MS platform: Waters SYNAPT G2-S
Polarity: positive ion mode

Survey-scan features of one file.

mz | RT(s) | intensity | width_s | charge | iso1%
124.086 | 1353 | 4.5e2 | 6 | - | -
551.286 | 1353 | 3.2e2 | 6 | - | -
509.315 | 1353 | 3.0e2 | 6 | - | -
693.613 | 1353 | 2.5e2 | 2 | - | -
784.562 | 1353 | 2.5e2 | 8 | - | -
240.230 | 1353 | 2.4e2 | 3 | - | -
398.291 | 1353 | 2.2e2 | 3 | - | -
356.283 | 1353 | 4.2e2 | 4 | - | -
722.546 | 1353 | 3.1e2 | 3 | - | -
679.589 | 1353 | 2.7e2 | 4 | - | -
171.148 | 1354 | 3.4e2 | 8 | - | -
312.320 | 1354 | 2.7e2 | 3 | - | -
307.186 | 1354 | 2.4e2 | 9 | - | -
113.132 | 1354 | 2.2e2 | 8 | - | -
749.543 | 1354 | 2.1e2 | 4 | - | -
194.116 | 1355 | 2.7e2 | 5 | - | -
727.547 | 1355 | 2.2e2 | 3 | - | -
745.580 | 1355 | 2.2e2 | 4 | - | -
199.178 | 1355 | 2.1e2 | 7 | - | -
537.350 | 1355 | 3.9e2 | 6 | - | -
550.406 | 1355 | 3.0e2 | 8 | - | -
742.223 | 1355 | 2.4e2 | 1 | - | -
722.295 | 1355 | 2.3e2 | 3 | - | -
765.509 | 1355 | 2.2e2 | 9 | - | -
282.278 | 1356 | 3.2e2 | 4 | - | -
419.316 | 1356 | 3.1e2 | 1 | - | -
725.242 | 1356 | 3.0e2 | 1 | - | -
521.376 | 1356 | 2.9e2 | 1 | - | -
703.261 | 1356 | 3.6e2 | 1 | - | -
385.231 | 1356 | 2.9e2 | 5 | - | -
261.142 | 1356 | 2.6e2 | 3 | - | -
337.227 | 1356 | 2.6e2 | 5 | - | -
399.320 | 1356 | 3.8e2 | 1 | - | -
611.339 | 1356 | 3.6e2 | 4 | - | -
725.252 | 1356 | 2.4e2 | 3 | - | -
340.317 | 1356 | 2.1e2 | 6 | - | -
612.634 | 1356 | 2.7e2 | 3 | - | -
383.324 | 1356 | 2.3e2 | 1 | - | -
603.317 | 1357 | 3.4e2 | 1 | - | -
325.208 | 1357 | 2.9e2 | 7 | - | -
